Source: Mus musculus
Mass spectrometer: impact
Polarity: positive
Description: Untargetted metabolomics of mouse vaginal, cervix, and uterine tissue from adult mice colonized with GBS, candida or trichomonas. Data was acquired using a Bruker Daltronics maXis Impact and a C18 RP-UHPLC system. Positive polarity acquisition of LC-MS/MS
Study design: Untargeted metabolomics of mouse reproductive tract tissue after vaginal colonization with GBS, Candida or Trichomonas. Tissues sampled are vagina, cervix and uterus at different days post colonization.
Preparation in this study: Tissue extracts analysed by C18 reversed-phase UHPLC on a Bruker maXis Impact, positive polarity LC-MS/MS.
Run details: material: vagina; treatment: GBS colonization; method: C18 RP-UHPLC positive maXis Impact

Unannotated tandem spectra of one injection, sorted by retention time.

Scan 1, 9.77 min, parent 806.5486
dominant (>30%):
146.9791, 806.5491, 623.4868, 184.0699, 747.4761
intermediate (10-30%):
748.4809, 601.5052, 624.4893, 625.5007, 749.4915, 86.0948
minor (<10%):
602.5089, 603.5214, 164.9894

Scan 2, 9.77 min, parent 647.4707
dominant (>30%):
647.4709
intermediate (10-30%):
644.4173
minor (<10%):
335.2113, 644.0806, 644.7516, 391.2372, 645.0850, 645.4163, 336.2139, 313.2679, 645.4608, 507.3477, 645.7502, 645.3109

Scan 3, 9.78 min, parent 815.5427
dominant (>30%):
815.5455, 184.0697
intermediate (10-30%):
146.9790, 755.4836
minor (<10%):
756.4860, 812.5029, 761.4571, 813.5090, 185.0732, 631.4919, 635.4880, 759.5042, 637.4648, 757.4918

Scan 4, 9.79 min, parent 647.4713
dominant (>30%):
647.4711
intermediate (10-30%):
335.2112
minor (<10%):
391.2391, 644.4170, 336.2159, 644.0813, 313.2664, 644.7508, 392.2388, 645.4470, 645.0749, 507.3541, 533.3676, 521.3664

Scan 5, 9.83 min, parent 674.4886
dominant (>30%):
674.4875
intermediate (10-30%):
335.2117, 391.2358
minor (<10%):
671.4694, 336.2165, 312.2914, 284.2615, 285.2636, 671.6146, 311.2862, 313.2937, 392.2416, 339.2847, 283.2579

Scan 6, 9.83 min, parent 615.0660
dominant (>30%):
615.0654, 613.4286
minor (<10%):
275.1542, 283.2573, 255.2269, 612.5644

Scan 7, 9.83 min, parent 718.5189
dominant (>30%):
184.0694, 577.5079
intermediate (10-30%):
578.5057
minor (<10%):
715.4937, 716.7847, 647.4687, 282.2733, 648.4753, 185.0727, 339.2827, 579.5167, 716.5184, 693.4548, 313.2656

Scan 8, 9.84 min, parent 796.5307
dominant (>30%):
184.0698
intermediate (10-30%):
613.4668, 146.9792, 737.4532, 796.5243
minor (<10%):
614.4722, 738.4614, 780.5311, 185.0746, 623.4854, 86.0942, 782.5485, 653.5348, 747.4762

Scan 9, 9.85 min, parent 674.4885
dominant (>30%):
674.4881
intermediate (10-30%):
335.2115, 391.2373
minor (<10%):
671.4683, 336.2146, 672.4717, 312.2899, 339.2820, 671.6111, 284.2589, 283.2579, 285.2641, 184.0695, 313.2991

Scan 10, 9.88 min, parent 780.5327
dominant (>30%):
184.0693, 146.9785, 780.5316
intermediate (10-30%):
597.4703, 721.4589, 575.4880, 722.4636, 598.4731
minor (<10%):
723.4740, 599.4835, 86.0947, 577.5031, 576.4948, 185.0726

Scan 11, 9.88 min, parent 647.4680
dominant (>30%):
645.4539, 647.4690
intermediate (10-30%):
335.2120
minor (<10%):
333.1955, 391.2364, 389.2189, 336.2164, 313.2691, 334.1996

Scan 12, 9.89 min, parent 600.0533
dominant (>30%):
600.0540
intermediate (10-30%):
317.1969
minor (<10%):
373.2263, 285.2358, 255.2240, 283.2590, 318.2052, 557.4908

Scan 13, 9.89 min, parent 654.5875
dominant (>30%):
283.2571, 654.5867, 311.2862, 297.2705
intermediate (10-30%):
284.2592, 269.2406, 298.2735, 312.2845, 375.2414
minor (<10%):
319.2199, 297.2341, 370.3236, 398.3510, 337.2665

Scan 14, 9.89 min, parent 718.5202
dominant (>30%):
184.0694, 577.5036
intermediate (10-30%):
578.5068, 715.4939
minor (<10%):
185.0737, 716.7896, 308.2883, 265.2458, 579.5198, 282.2728, 716.5004, 239.2327, 692.7804, 693.1229

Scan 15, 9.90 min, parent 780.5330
dominant (>30%):
184.0694, 146.9787, 780.5314
intermediate (10-30%):
597.4708, 721.4589, 575.4885
minor (<10%):
722.4649, 598.4744, 723.4744, 599.4828, 86.0945, 577.5031, 576.4918, 185.0723

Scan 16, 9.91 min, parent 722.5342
dominant (>30%):
722.5359, 184.0700
intermediate (10-30%):
578.5049
minor (<10%):
185.0721, 579.5164, 720.5412, 655.4840, 577.5092, 719.4672, 542.4706, 664.4456, 666.4635, 124.9979

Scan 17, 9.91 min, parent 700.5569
dominant (>30%):
264.2629
intermediate (10-30%):
265.2661, 184.0691, 282.2746, 311.2880, 520.4952, 312.2925
minor (<10%):
697.6334, 697.4857, 252.2617, 682.5453, 502.4856, 521.5022, 698.4827

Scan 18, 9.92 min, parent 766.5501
dominant (>30%):
184.0690
intermediate (10-30%):
627.5208, 623.4874
minor (<10%):
766.5484, 146.9785, 185.0727, 164.0052, 709.4936, 628.5199, 625.5013, 624.4903, 563.5235, 710.4998, 120.9630

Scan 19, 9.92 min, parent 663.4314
dominant (>30%):
283.2570, 311.2873, 663.4263
minor (<10%):
661.4467, 284.2600, 312.2924

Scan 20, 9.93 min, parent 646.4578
dominant (>30%):
646.4573, 333.1949
intermediate (10-30%):
389.2188
minor (<10%):
313.2686, 390.2238, 334.2001, 335.2073, 333.1565, 643.4034, 644.0784, 644.4149, 391.2217

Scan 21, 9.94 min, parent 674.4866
dominant (>30%):
671.4683, 672.4717
intermediate (10-30%):
674.4868, 335.2104
minor (<10%):
333.1945, 391.2363, 389.2235, 312.2907, 283.2597, 284.2597, 184.0697, 339.2808, 334.1996, 671.6113

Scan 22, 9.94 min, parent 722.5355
dominant (>30%):
722.5359, 184.0689
intermediate (10-30%):
578.5061
minor (<10%):
579.5106, 185.0726, 577.5090, 720.5424, 719.4732, 86.0942, 540.4641, 667.4606, 363.2775, 720.4780, 655.4699

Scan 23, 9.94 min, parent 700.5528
dominant (>30%):
264.2630, 311.2859
intermediate (10-30%):
697.4810, 312.2912, 184.0693, 265.2656, 698.4871, 520.4991, 697.6376, 282.2722
minor (<10%):
146.9790, 252.2631, 521.4992, 682.5460

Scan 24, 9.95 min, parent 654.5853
dominant (>30%):
283.2573, 654.5831, 297.2740, 311.2875, 269.2411
intermediate (10-30%):
284.2602, 312.2888, 370.3227
minor (<10%):
398.3540, 298.2747, 270.2473, 255.2271, 375.2383, 651.4409

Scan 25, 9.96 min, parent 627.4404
dominant (>30%):
627.4434
intermediate (10-30%):
317.2003, 373.2253, 283.2565
minor (<10%):
624.0197, 318.2024, 311.2867, 625.3784, 284.2647, 370.3208, 255.2237, 311.2501

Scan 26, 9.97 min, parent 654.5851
dominant (>30%):
283.2558, 654.5870, 297.2704, 311.2868, 284.2609, 317.2029
intermediate (10-30%):
269.2413, 373.2225, 312.2888, 370.3228, 297.2351, 270.2438, 398.3534
minor (<10%):
255.2303

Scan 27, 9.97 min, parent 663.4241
dominant (>30%):
283.2570, 311.2867, 663.4253
minor (<10%):
661.4751, 661.4349, 312.2906

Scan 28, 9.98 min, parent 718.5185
dominant (>30%):
184.0690, 577.5038
intermediate (10-30%):
715.4915, 578.5049, 716.4958
minor (<10%):
718.5130, 579.5148, 308.2874, 185.0728, 265.2452, 574.4733, 109.0976, 716.7885, 375.2084

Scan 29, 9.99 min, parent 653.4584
dominant (>30%):
653.4573
intermediate (10-30%):
283.2562, 317.2020, 297.2726, 311.2849
minor (<10%):
373.2243, 269.2416, 318.2065, 337.2678, 284.2589, 255.2260, 370.3226, 374.2295, 398.3534

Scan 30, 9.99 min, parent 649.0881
dominant (>30%):
649.0872, 646.4573, 645.4533, 647.4626, 317.2012
intermediate (10-30%):
373.2251, 333.1929
minor (<10%):
311.2838, 389.2179, 283.2557, 334.1986, 297.2710, 179.1407, 339.2800

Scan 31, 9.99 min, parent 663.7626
dominant (>30%):
283.2568, 311.2875
intermediate (10-30%):
663.7618
minor (<10%):
284.2601, 312.2892, 661.4809, 660.4733

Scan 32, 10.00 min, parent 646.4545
dominant (>30%):
646.4574
intermediate (10-30%):
333.1956, 643.4000, 643.7411, 389.2201
minor (<10%):
313.2728, 644.0784, 644.4042, 643.4893, 333.1609, 335.2114, 293.1965, 644.7400, 644.4949

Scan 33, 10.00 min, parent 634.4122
dominant (>30%):
634.4121
intermediate (10-30%):
226.9469, 631.4738
minor (<10%):
158.9637, 631.3967, 631.6474, 632.4800, 277.2113, 90.9738, 613.4666, 389.2498, 311.2836

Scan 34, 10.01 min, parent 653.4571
dominant (>30%):
653.4576
intermediate (10-30%):
317.2012, 283.2573
minor (<10%):
373.2242, 311.2872, 297.2717, 269.2422, 318.2048, 374.2264, 284.2610, 255.2266, 337.2676, 398.3585, 650.0903

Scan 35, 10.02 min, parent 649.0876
dominant (>30%):
646.4576, 649.0871, 645.4554, 317.2002, 647.4631
intermediate (10-30%):
373.2251, 283.2564, 311.2888, 333.1981
minor (<10%):
337.2633, 389.2202, 646.3771, 334.2010, 335.2095

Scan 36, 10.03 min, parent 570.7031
dominant (>30%):
570.7045
minor (<10%):
226.9441, 567.4264

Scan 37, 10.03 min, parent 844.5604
dominant (>30%):
844.5602
intermediate (10-30%):
184.0681
minor (<10%):
780.5262, 787.4618, 842.5692, 665.4947, 663.4836, 789.4832, 721.4580, 146.9773, 841.5649, 788.4738, 185.0701, 785.4647

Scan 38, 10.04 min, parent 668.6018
dominant (>30%):
283.2566, 311.2868, 668.6009
intermediate (10-30%):
312.2901, 284.2598
minor (<10%):
313.2941

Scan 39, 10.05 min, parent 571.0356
dominant (>30%):
571.0386
minor (<10%):
433.2812

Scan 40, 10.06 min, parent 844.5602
dominant (>30%):
844.5609
intermediate (10-30%):
184.0687
minor (<10%):
780.5268, 146.9779, 663.4796, 842.5642, 787.4639, 789.4774, 665.4890, 841.5602, 781.5330, 664.4812, 788.4719, 721.4507

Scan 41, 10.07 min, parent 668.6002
dominant (>30%):
283.2564, 311.2867, 668.6013
intermediate (10-30%):
312.2901, 284.2596
minor (<10%):
313.2931, 285.2609

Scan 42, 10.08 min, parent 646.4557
dominant (>30%):
646.4559, 333.1946
intermediate (10-30%):
389.2177, 643.7441, 643.4051, 390.2225
minor (<10%):
334.1952, 644.0790, 643.4629, 643.5005, 644.4810, 313.2606, 391.2241, 389.1604

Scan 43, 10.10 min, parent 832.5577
dominant (>30%):
184.0686, 832.5574, 146.9774
intermediate (10-30%):
649.4945, 773.4890, 830.5446, 774.4926
minor (<10%):
86.0940, 650.5023, 651.5125, 627.5206, 185.0723, 775.4979, 207.9935

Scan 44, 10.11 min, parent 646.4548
dominant (>30%):
646.4562, 333.1926, 389.2239, 643.4086
intermediate (10-30%):
643.7422, 644.0743, 334.2003, 644.4113, 643.4615, 390.2184, 507.3503
minor (<10%):
335.2067, 313.2651

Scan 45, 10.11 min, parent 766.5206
dominant (>30%):
184.0690
intermediate (10-30%):
146.9782, 164.0047, 766.5178, 709.4906, 625.5013
minor (<10%):
723.4698, 585.4740, 623.4825, 603.5153, 120.9633, 627.5137, 185.0722, 563.4880

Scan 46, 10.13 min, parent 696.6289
dominant (>30%):
311.2866
intermediate (10-30%):
696.6313, 312.2910, 309.2721
minor (<10%):
694.6161, 310.2758, 283.2557, 313.2939, 693.4595, 417.2320

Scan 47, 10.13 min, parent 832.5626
dominant (>30%):
184.0692, 832.5610, 146.9784
intermediate (10-30%):
649.5000, 773.4905, 650.5020, 830.5459, 774.4890
minor (<10%):
651.5109, 627.5227, 185.0731, 771.4680, 207.9934, 164.9886

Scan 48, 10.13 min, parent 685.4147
dominant (>30%):
683.1064, 682.7712, 311.2861, 683.4400, 685.4159, 297.2715, 682.6120
intermediate (10-30%):
312.2915, 683.7761, 283.2566, 683.6212, 184.0700, 298.2736
minor (<10%):
284.2630

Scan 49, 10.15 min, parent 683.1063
dominant (>30%):
311.2862, 683.1088, 297.2717, 283.2565
intermediate (10-30%):
312.2901, 298.2763
minor (<10%):
184.0704, 680.4700, 681.4890, 681.5439, 309.2713, 679.4348, 680.5413, 295.2608

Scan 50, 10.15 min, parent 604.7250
dominant (>30%):
604.7259
minor (<10%):
602.5201, 601.5132, 265.9569, 602.4567, 319.2175, 601.4209, 473.2919, 601.4598

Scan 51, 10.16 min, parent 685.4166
dominant (>30%):
683.1088, 685.4164, 682.7716, 311.2870, 683.4412, 297.2705, 682.6172
intermediate (10-30%):
683.7792, 283.2561, 683.6187, 298.2745, 312.2889
minor (<10%):
184.0679, 284.2610

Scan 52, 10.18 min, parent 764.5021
dominant (>30%):
623.4849, 184.0685, 624.4886
intermediate (10-30%):
761.1523, 164.0042, 625.4933, 761.4870, 146.9791, 185.0707, 760.8238
minor (<10%):
762.4768, 761.8187, 120.9628, 709.4863

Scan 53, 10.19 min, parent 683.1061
dominant (>30%):
683.1073, 311.2856, 297.2701, 283.2561
intermediate (10-30%):
312.2892, 681.4888, 680.4761, 298.2733
minor (<10%):
184.0694, 680.5422, 284.2621, 495.2505, 295.2532, 309.2685

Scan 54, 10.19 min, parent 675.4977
dominant (>30%):
675.4977
intermediate (10-30%):
184.0695, 673.4797, 672.4720
minor (<10%):
335.2106, 282.2713, 653.7552, 653.4181, 391.2332, 672.6105, 654.0837, 283.2711, 311.2887, 312.2908

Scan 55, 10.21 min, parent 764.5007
dominant (>30%):
623.4863, 184.0687, 624.4905
intermediate (10-30%):
761.1563, 625.4948, 761.4877, 164.0046, 760.8193, 146.9789
minor (<10%):
185.0721, 354.2701, 120.9631, 762.4793, 239.2289

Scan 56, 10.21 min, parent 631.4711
dominant (>30%):
631.4727, 629.4578
minor (<10%):
319.2158, 226.9456, 629.0736, 628.7274, 375.2397, 291.1881, 158.9571, 313.2627, 314.2704, 95.0831, 293.2004

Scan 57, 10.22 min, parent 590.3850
dominant (>30%):
590.3849, 587.5312
intermediate (10-30%):
588.5361
minor (<10%):
587.4160

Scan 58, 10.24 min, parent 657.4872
dominant (>30%):
657.4850, 655.4711, 283.2556, 654.0908, 654.5831, 311.2859, 297.2697
intermediate (10-30%):
654.4261, 655.5906, 653.7565, 319.2141, 284.2584
minor (<10%):
269.2412, 370.3224

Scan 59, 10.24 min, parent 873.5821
dominant (>30%):
873.5787
intermediate (10-30%):
806.5443
minor (<10%):
808.4621, 747.4689, 808.5560, 807.5460, 146.9769, 184.0684, 623.4825, 809.4643, 749.4915, 802.5114, 624.4869, 871.5792

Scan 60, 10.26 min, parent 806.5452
dominant (>30%):
146.9783, 806.5433, 623.4831, 747.4733, 184.0685
intermediate (10-30%):
748.4771, 601.5031, 624.4871, 749.4857, 625.4976, 602.5052
minor (<10%):
86.0944, 603.5176, 164.9885
